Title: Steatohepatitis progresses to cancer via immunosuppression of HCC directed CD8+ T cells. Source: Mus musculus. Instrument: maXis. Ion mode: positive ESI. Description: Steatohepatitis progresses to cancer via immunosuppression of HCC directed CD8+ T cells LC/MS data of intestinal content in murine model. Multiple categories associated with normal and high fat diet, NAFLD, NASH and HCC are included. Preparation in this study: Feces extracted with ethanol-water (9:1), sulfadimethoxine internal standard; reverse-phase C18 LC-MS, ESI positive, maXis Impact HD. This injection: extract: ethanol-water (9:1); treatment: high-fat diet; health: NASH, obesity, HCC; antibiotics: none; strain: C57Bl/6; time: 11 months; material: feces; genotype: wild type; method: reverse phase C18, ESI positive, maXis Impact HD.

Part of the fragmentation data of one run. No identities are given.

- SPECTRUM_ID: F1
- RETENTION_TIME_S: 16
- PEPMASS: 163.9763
m/z        I (%)
163.9745   100
120.0021   17
96.9230    16
160.0458   10
85.0290    9
104.9932   8
124.0228   8
97.0527    6
80.9483    5

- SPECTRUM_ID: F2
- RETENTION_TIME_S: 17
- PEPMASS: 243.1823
m/z        I (%)
104.1069   100
203.0511   12
106.9479   6
243.1820   5
185.9597   4
174.9347   4
105.1108   2
215.9640   2
175.1152   2
96.9216    2

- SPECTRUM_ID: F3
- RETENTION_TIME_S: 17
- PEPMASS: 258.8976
m/z        I (%)
122.9254   100
214.0098   27
136.9350   27
201.9340   27
108.9488   23
104.1063   23
124.9199   21
192.0181   21
196.0910   20
106.9491   18

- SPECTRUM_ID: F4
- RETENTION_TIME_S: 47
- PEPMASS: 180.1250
m/z        I (%)
86.0962    100
175.1163   67
147.1116   48
157.1306   36
158.0885   23
158.0690   22
148.1105   22
116.9818   17
130.0816   17
158.0117   16

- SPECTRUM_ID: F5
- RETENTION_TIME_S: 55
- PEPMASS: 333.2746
m/z        I (%)
331.2579   100
333.2776   53
228.1364   26
86.0963    24
216.0955   19
331.2042   18
159.1082   16
180.1270   16
84.0829    15
217.0999   15

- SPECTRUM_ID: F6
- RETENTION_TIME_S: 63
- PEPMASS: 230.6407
m/z        I (%)
147.1124   100
86.0974    99
129.1020   64
130.0895   39
84.0777    38
84.0437    33
169.0929   33
215.1381   29
139.0424   28
148.1174   24

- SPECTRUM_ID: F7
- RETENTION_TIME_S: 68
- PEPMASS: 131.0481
m/z        I (%)
103.0550   100
86.0961    52
131.0493   50
98.9720    12
84.0437    10
83.0480    9
116.9851   9
104.0585   8
95.9214    5

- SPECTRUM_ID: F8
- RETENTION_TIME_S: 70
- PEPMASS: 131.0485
m/z        I (%)
103.0544   100
131.0471   60
86.0963    15
98.9767    2

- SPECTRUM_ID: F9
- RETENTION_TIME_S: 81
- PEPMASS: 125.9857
m/z        I (%)
84.9605    100
102.9463   9
102.9682   9

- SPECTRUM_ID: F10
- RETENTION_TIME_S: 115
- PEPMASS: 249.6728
m/z        I (%)
86.0967    100
199.1794   98
227.1736   40
175.1182   38
200.1821   12
228.1781   6
87.0996    4
158.0918   4
116.0704   4
176.1188   3

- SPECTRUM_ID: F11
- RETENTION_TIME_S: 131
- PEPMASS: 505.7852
m/z        I (%)
505.7858   100
503.2554   11
504.2619   11
427.7413   10
129.1048   10
283.1377   9
169.0976   8
279.1311   8
157.0981   7
428.2412   6

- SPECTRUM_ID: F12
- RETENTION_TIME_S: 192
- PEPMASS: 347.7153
m/z        I (%)
86.0972    100
251.1540   49
223.1547   35
132.1003   33
203.1392   29
110.0701   25
282.1684   24
346.1987   22
178.1341   21
302.1522   20

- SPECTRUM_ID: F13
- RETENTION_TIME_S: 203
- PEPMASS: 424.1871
m/z        I (%)
424.1843   100
180.0999   28
327.1306   22
303.1679   18
86.0969    15
116.0685   13
281.1274   8
422.2257   6
115.0890   6
124.0760   5

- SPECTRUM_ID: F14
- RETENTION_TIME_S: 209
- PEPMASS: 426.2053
m/z        I (%)
180.1015   100
305.1850   51
181.1029   15
86.0961    8
306.1877   6
116.0711   4
120.0824   4
424.2034   4
126.0917   3
371.2607   3

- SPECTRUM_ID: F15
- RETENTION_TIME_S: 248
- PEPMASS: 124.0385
m/z        I (%)
124.0408   100
84.9594    8
88.0236    8
106.0307   6
110.9411   6

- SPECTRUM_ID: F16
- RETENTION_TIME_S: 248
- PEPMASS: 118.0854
m/z        I (%)
118.0840   100
104.9425   11
101.0591   5

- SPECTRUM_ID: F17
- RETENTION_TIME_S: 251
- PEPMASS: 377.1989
m/z        I (%)
295.2217   100
277.2138   93
179.1413   48
151.1092   35
99.0799    31
209.1149   30
375.1956   27
119.0887   25
296.2236   25
95.0824    23

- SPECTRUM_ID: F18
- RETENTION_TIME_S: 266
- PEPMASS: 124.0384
m/z        I (%)
124.0388   100
113.9616   14

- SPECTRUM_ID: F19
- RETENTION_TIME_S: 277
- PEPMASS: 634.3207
m/z        I (%)
634.3203   100
632.3206   16
329.1462   15
129.1012   11
631.3249   11
159.0922   9
466.2295   9
491.2639   9
533.1607   8
537.2697   8

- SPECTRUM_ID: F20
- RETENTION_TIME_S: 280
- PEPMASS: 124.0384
m/z        I (%)
124.0392   100
78.0378    4

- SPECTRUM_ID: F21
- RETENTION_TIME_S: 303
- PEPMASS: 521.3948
m/z        I (%)
521.3924   100
518.3239   26
518.3511   25
485.3733   24
519.2551   23
355.2766   22
503.2987   22
503.3961   18
362.1889   16
519.2820   16

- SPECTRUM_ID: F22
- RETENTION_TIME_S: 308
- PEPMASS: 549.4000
m/z        I (%)
549.3994   100
465.2499   11
463.2031   10
445.2033   10
447.2374   9
547.3534   9
547.3196   8
509.2192   7
301.1515   6
464.2146   6

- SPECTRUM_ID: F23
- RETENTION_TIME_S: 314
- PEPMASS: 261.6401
m/z        I (%)
241.1268   100
232.1205   62
250.1332   58
223.1194   42
202.0952   18
223.0525   17
180.0834   16
231.1147   16
132.0307   15
208.0814   15

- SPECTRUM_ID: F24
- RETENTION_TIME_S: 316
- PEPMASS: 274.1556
m/z        I (%)
233.1284   100
215.1171   72
224.1263   71
232.1230   65
263.1512   60
272.1568   46
157.0955   44
260.1403   44
203.1024   43
209.1150   40

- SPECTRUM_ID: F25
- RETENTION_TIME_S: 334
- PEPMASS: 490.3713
m/z        I (%)
490.3717   100
85.0273    9
339.2528   6
427.2282   5
335.1903   5
487.2829   4
135.1140   4
283.1864   4
463.2328   3
171.1109   3

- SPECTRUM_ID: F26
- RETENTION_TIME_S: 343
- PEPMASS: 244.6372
m/z        I (%)
242.1347   100
233.1288   62
224.1246   52
234.1313   9
206.1172   9
215.1181   8
197.0804   5
243.1223   5
159.1118   5
98.9886    4

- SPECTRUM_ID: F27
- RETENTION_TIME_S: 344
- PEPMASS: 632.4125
m/z        I (%)
355.2621   100
632.4125   98
465.2508   56
373.2681   43
447.2405   36
411.2285   30
623.8984   27
612.3602   26
393.2023   23
408.1680   22

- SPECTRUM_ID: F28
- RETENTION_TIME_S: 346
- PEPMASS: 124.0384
m/z        I (%)
124.0368   100
90.9478    8

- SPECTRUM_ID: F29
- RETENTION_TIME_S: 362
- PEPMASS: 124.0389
m/z        I (%)
124.0372   100
80.0476    7
109.0099   6

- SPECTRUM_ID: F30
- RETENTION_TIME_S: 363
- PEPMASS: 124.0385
m/z        I (%)
124.0391   100
80.0508    9

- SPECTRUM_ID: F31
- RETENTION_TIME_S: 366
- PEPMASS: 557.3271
m/z        I (%)
557.3250   100
335.2223   18
184.0705   13
85.0292    12
131.0850   12
519.3293   12
83.0518    11
540.3086   10
291.2260   10
149.0587   9

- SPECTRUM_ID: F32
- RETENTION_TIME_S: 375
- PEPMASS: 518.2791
m/z        I (%)
495.2625   100
449.2551   56
467.2701   55
431.2462   48
496.2709   28
413.2385   28
468.2743   18
432.2479   17
477.2488   17
395.2226   16

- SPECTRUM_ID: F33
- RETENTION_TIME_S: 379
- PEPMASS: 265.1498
m/z        I (%)
244.1198   100
224.1263   53
161.1309   39
153.0952   37
246.1162   37
243.1474   35
220.1028   34
116.0505   32
129.0674   32
186.0885   32

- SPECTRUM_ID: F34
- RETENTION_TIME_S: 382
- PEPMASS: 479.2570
m/z        I (%)
479.2620   100
386.2162   36
358.2275   25
145.0584   19
461.2487   19
461.3201   19
195.1376   18
117.0708   14
443.3149   14
179.0453   13

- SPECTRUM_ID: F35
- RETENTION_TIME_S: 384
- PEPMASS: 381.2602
m/z        I (%)
381.2575   100
379.2466   19
201.1651   14
235.1539   13
345.2417   13
145.0471   12
173.0932   11
363.2534   11
379.1725   11
327.2337   11

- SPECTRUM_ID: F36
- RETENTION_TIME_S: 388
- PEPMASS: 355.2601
m/z        I (%)
355.2598   100
167.1095   19
145.1016   15
135.1139   14
317.2203   14
81.0711    14
337.2553   13
241.1989   12
159.1125   11
86.0945    10

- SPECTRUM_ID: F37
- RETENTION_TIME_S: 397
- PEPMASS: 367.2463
m/z        I (%)
367.2478   100
365.2297   56
293.2090   35
294.2087   16
99.0793    14
221.0006   14
119.0808   12
167.1098   12
238.2189   12
339.7460   11

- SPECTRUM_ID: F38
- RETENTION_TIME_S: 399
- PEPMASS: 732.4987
m/z        I (%)
318.2993   100
340.2782   14
319.3070   13
300.2878   10
341.2912   8
339.2147   7
184.0715   6
109.0980   4
282.2793   4
125.0046   3

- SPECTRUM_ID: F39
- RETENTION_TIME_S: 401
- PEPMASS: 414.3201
m/z        I (%)
414.3164   100
357.2804   37
412.3368   33
215.1804   19
257.2285   16
147.1132   15
161.1019   15
145.1013   14
358.2876   14
123.1137   13

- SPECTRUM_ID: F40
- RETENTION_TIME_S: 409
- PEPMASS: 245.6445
m/z        I (%)
234.1352   100
121.1013   28
187.1121   25
225.1307   24
243.1389   20
147.1208   14
159.0341   13
233.1351   11
159.0634   10
188.1494   9

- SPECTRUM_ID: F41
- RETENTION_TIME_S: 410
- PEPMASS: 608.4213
m/z        I (%)
608.4199   100
357.2783   90
449.2566   49
431.2428   42
413.2375   24
358.2788   24
467.2679   17
447.2400   15
450.2585   14
247.1711   11

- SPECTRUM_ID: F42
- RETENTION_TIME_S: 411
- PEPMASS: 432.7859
m/z        I (%)
357.2793   100
421.2792   81
412.2739   79
421.7812   42
431.2453   41
413.2373   37
412.7752   35
403.2695   24
358.2758   17
413.2714   15

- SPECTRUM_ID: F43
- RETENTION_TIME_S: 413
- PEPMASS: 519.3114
m/z        I (%)
501.3000   100
264.2666   77
517.3505   57
265.2694   28
517.3156   26
252.2664   26
471.2890   25
467.2682   24
502.3030   23
449.2512   20

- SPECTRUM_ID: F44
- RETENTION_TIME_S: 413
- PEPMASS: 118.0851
m/z        I (%)
118.0839   100
76.9375    14
101.0564   7
110.0498   4

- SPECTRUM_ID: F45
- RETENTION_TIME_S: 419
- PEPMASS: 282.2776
m/z        I (%)
282.2803   100
210.9639   12
264.2756   10
228.9767   8
109.1022   8
259.1725   7
267.8242   7
135.1186   6
190.9649   6
263.2282   6

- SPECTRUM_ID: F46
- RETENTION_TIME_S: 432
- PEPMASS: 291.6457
m/z        I (%)
240.1015   100
184.0726   38
240.0578   32
139.0287   32
181.0258   30
198.9704   30
93.0687    29
130.9943   29
119.0843   28
104.1081   27

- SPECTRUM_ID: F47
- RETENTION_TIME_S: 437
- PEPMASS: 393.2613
m/z        I (%)
391.2441   100
393.2593   63
317.2026   3
245.2287   3
391.1830   3
169.0971   3
331.2213   3
221.0992   3
109.0963   2
311.2062   2

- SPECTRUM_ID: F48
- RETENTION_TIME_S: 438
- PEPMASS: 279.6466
m/z        I (%)
184.0742   100
118.9176   49
240.0940   46
180.9538   40
104.1046   32
136.9314   31
149.0157   31
246.9879   30
228.9805   29
216.9880   24

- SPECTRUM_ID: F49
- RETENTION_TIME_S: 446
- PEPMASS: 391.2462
m/z        I (%)
391.2448   100
389.2717   9
355.2776   7
372.3060   6
371.7632   6
108.1008   5
264.2307   5
338.2733   5
176.1495   5
245.2327   5

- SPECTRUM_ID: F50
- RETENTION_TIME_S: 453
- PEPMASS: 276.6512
m/z        I (%)
184.0791   100
255.9978   75
223.1172   71
255.1377   67
95.0860    65
231.1488   65
194.9323   59
240.2435   57
81.0565    55
174.9104   55

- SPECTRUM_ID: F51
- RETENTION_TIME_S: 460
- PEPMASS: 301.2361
m/z        I (%)
191.1786   100
97.1031    76
184.0696   76
209.1903   75
283.2231   61
240.0987   49
290.1615   46
281.1540   46
95.0867    41
124.9980   30

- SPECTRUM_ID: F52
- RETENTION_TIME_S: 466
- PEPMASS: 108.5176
m/z        I (%)
98.5120    100
96.0118    17
77.9994    15
104.5282   13

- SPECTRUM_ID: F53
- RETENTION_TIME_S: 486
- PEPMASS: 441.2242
m/z        I (%)
441.2257   100
420.2033   4
439.3646   3
439.3190   2
81.0690    2
357.2726   2
359.2919   2
439.2508   2
393.2961   1
381.1639   1

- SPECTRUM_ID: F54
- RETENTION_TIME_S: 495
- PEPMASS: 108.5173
m/z        I (%)
86.0057    100
87.0051    76
78.0011    61
80.9421    58

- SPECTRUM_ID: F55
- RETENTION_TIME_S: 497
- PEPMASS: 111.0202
m/z        I (%)
97.0091    100
87.0041    49
96.0102    33
79.0000    26
106.0157   24
108.0160   21
79.0223    15
88.0234    13
77.9994    12
83.9957    12

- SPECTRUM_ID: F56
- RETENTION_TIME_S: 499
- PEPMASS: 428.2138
m/z        I (%)
426.3556   100
428.2122   56
85.0284    21
426.2986   3
297.2026   3
235.9879   3
144.0979   2
390.2692   2
367.2825   2
149.0924   1

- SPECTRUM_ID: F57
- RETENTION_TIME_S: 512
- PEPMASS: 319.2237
m/z        I (%)
319.2214   100
285.2421   22
303.1824   21
303.2489   11
211.2080   11
286.2543   7
285.1698   7
95.0869    6
223.0479   5
302.1196   5

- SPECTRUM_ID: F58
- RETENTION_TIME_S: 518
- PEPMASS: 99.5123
m/z        I (%)
97.0114    100
88.0031    54
87.0035    31
78.9673    29
91.0070    29
96.0103    23
94.9425    16
96.9670    14
97.0654    14
97.0445    10

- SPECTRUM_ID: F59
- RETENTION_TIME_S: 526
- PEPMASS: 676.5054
m/z        I (%)
351.2492   100
348.2410   19
352.2521   12
512.3765   11
348.7428   9
512.8729   9
230.1336   9
311.1884   4
112.0285   3
349.2453   3

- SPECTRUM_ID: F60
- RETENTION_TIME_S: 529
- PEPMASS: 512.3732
m/z        I (%)
348.2421   100
348.7427   40
311.1869   18
512.3732   16
230.1346   15
349.2439   12
329.1998   6
293.1763   6
510.3884   5
312.1932   4

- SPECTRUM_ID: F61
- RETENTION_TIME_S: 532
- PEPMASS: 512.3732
m/z        I (%)
348.2409   100
348.7436   38
512.3723   16
311.1888   16
230.1360   11
349.2439   8
329.1991   7
223.0496   5
293.1768   5
350.2385   4

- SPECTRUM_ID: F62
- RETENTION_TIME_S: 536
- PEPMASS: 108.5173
m/z        I (%)
87.0053    100
82.9928    41
95.0127    41

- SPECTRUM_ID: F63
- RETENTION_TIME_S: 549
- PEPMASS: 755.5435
m/z        I (%)
401.2648   100
184.0721   31
377.2640   30
402.2686   21
386.2570   12
398.2596   10
575.3962   9
386.7599   9
398.7594   6
378.2697   5

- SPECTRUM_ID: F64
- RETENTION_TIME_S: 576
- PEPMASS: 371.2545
m/z        I (%)
350.2574   100
371.2549   80
350.7591   39
331.2161   19
313.2037   14
263.2334   11
369.2428   9
231.1429   8
223.0476   7
369.1853   6

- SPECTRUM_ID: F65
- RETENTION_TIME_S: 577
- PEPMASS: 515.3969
m/z        I (%)
350.2571   100
350.7589   38
142.0251   27
515.3962   24
331.2127   15
231.1412   14
387.2393   9
351.2615   9
313.2056   8
223.0498   6

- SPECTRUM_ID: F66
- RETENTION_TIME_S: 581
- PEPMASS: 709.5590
m/z        I (%)
353.2655   100
379.2813   69
184.0727   20
354.2696   20
380.2827   16
185.0767   5
706.5811   4
355.2772   2
534.3971   2
363.7634   1

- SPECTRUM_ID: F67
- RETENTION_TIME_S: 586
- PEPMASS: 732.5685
m/z        I (%)
379.2812   100
376.2742   22
380.2846   19
554.4210   16
554.9222   12
376.7756   10
244.1496   7
184.0721   5
555.4280   5
339.2199   4

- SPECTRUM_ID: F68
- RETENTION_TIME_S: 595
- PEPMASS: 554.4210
m/z        I (%)
376.2727   100
376.7743   40
554.4196   27
339.2183   15
377.2758   10
244.1493   7
357.2312   5
378.2713   4
321.2075   3
340.2200   3

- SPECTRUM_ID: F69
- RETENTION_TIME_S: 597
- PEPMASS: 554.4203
m/z        I (%)
376.2728   100
376.7725   39
554.4211   28
339.2193   13
244.1517   9
377.2718   9
357.2297   5
321.2099   5
340.2259   4
339.2950   4

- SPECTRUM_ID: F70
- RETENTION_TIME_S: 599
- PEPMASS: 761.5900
m/z        I (%)
184.0720   100
405.2964   88
379.2805   42
406.3020   22
761.5906   19
380.2849   8
185.0760   8
389.2833   3
407.3033   3
124.9983   3

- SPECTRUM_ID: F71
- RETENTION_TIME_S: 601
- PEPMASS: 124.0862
m/z        I (%)
124.0383   100
124.0850   77
123.0535   15
123.9651   5
122.8975   3

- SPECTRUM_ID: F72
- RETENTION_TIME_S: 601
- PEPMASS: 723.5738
m/z        I (%)
379.2808   100
367.2816   36
380.2841   20
184.0734   12
720.5941   7
376.2712   6
244.1472   4
368.2896   4
345.2463   3
339.2150   3

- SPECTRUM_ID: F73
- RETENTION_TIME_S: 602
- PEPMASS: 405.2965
m/z        I (%)
405.2913   100
301.0963   10
385.7585   10
171.1324   10
245.0268   9
383.2906   9
266.0753   7
171.1163   7
106.0692   6
247.0237   6

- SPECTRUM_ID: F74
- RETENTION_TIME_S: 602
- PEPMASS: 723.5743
m/z        I (%)
379.2805   100
367.2790   34
380.2815   30
184.0711   15
368.2872   11
720.5954   11
721.5966   8
381.2856   7
343.1931   6
377.2758   6

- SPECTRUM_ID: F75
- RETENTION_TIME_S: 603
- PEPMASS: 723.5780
m/z        I (%)
379.2787   100
367.2812   76
184.0711   63
380.2823   55
720.5930   23
721.4451   18
721.5204   16
589.9145   12
588.9012   12
361.2080   11

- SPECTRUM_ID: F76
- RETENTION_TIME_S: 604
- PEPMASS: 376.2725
m/z        I (%)
357.2773   100
339.2231   77
265.2541   73
223.0503   53
266.2589   46
302.2012   46
374.3006   45
339.2878   44
358.3209   43
335.2065   37

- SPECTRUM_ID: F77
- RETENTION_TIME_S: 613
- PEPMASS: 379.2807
m/z        I (%)
379.2806   100
377.2606   25
156.1404   16
376.2686   8
198.0863   8
223.1537   8
241.0224   8
244.1592   7
361.3289   7
157.1408   6

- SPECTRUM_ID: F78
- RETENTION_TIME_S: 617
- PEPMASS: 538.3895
m/z        I (%)
535.2712   100
538.3907   51
397.3629   47
536.2704   33
142.0248   18
410.7566   15
535.3979   14
361.1999   12
398.3730   11
366.3759   11

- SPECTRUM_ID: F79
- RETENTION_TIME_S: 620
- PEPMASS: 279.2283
m/z        I (%)
279.2273   100
81.0716    15
135.1148   15
205.0857   11
244.2122   9
150.0946   9
124.0845   9
107.0838   8
145.1030   8
221.1079   7

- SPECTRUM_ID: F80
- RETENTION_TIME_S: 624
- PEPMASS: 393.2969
m/z        I (%)
393.2949   100
331.1776   24
195.1158   21
350.7924   18
215.1896   17
263.2560   17
217.1189   16
391.3057   16
188.9996   15
254.9150   15

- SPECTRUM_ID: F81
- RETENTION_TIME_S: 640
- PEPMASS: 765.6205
m/z        I (%)
407.3127   100
381.2969   99
184.0721   41
408.3164   24
382.2997   22
762.5907   10
185.0745   6
761.5820   5
763.5941   3
409.3222   3

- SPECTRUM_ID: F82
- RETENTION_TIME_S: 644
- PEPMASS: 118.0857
m/z        I (%)
118.0873   100
76.9347    15
94.9441    7

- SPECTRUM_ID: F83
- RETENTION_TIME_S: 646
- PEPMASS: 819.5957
m/z        I (%)
421.2914   100
422.2943   28
184.0747   14
815.6372   4
423.2991   3
819.5997   3
517.3802   3
817.6016   3
815.5539   2
339.2815   2

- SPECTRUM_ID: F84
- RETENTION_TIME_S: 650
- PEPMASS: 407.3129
m/z        I (%)
407.3096   100
386.2196   16
174.9898   12
405.1776   10
368.2170   9
405.2526   9
208.0680   9
343.1932   9
189.0046   8
396.1599   8

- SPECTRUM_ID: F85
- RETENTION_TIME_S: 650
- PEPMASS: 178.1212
m/z        I (%)
178.1195   100
135.0930   9
119.0471   9
91.0545    7

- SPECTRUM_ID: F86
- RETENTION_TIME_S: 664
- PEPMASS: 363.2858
m/z        I (%)
363.2861   100
302.7251   31
331.6969   23
307.1507   18
196.0672   14
98.9727    12
140.9931   12
343.1654   12
201.1445   12
302.1287   12

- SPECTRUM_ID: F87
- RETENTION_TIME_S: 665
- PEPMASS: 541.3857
m/z        I (%)
541.3853   100
539.3736   29
300.2839   18
282.2788   10
163.0714   6
503.4107   5
270.2768   5
301.2896   5
318.2189   3
262.1596   3

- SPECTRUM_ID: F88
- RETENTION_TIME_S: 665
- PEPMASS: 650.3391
m/z        I (%)
650.3393   100
186.0764   49
366.1407   42
278.9991   36
204.0865   35
536.5044   29
264.2661   26
647.4497   23
381.0324   20
367.1393   19

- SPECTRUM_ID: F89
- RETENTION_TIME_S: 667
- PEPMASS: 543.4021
m/z        I (%)
541.3867   100
543.4051   91
540.5338   54
541.5385   26
300.2883   22
282.2765   7
270.2818   4
284.2967   4
541.4596   4
540.3806   4

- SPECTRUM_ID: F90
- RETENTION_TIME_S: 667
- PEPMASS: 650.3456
m/z        I (%)
650.3420   100
647.4410   65
366.1316   48
264.2674   40
648.4258   33
204.0867   22
222.1431   22
126.0540   21
641.8364   20
86.0975    19

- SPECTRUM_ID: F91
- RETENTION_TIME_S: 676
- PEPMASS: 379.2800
m/z        I (%)
379.2808   100
377.2653   49
169.1061   5
113.0647   4
173.0655   4
336.2228   4
242.1238   4
173.0057   3
179.0326   3
377.1718   3

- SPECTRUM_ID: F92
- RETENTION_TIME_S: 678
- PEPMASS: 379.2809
m/z        I (%)
379.2823   100
377.2667   67
337.3078   6
359.2180   6
184.0693   5
250.1849   5
359.7534   4
149.0916   4
157.0791   3
165.0258   3

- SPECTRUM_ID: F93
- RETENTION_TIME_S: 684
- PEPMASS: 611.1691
m/z        I (%)
355.0711   100
371.1027   84
223.0610   51
609.3383   39
372.0992   30
373.0906   29
609.4943   28
299.0598   28
285.0050   23
608.4690   22

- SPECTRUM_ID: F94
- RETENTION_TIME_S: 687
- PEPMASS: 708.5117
m/z        I (%)
708.5114   100
663.4506   85
184.0722   67
495.2713   43
551.3304   36
607.3920   34
706.5320   31
664.4579   28
439.1990   22
705.5404   20

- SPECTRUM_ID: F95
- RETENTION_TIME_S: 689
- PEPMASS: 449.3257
m/z        I (%)
449.3207   100
447.2884   25
447.3808   19
187.0312   11
429.3684   5
125.1297   4
361.2749   4
155.0094   3
205.0490   3
231.2064   3

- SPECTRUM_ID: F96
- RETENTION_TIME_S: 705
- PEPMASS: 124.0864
m/z        I (%)
124.0880   100
85.1150    4
115.9626   3

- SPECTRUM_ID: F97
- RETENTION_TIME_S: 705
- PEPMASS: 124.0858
m/z        I (%)
124.0858   100
124.0372   17
123.0907   12
123.0731   2
123.9633   2

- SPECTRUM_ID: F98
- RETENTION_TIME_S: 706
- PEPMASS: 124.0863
m/z        I (%)
124.0862   100
116.9590   2

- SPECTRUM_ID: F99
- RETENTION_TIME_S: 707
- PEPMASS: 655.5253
m/z        I (%)
655.5291   100
653.5122   6
543.4894   5
617.5439   5
229.1381   4
159.1140   3
652.4875   3
275.2047   3
307.2599   3
346.2544   3

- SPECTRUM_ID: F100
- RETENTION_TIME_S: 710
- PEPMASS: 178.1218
m/z        I (%)
178.1183   100
119.0508   27
91.0551    15
150.0688   13
83.9327    11
136.0854   10
120.0747   7
153.9358   6
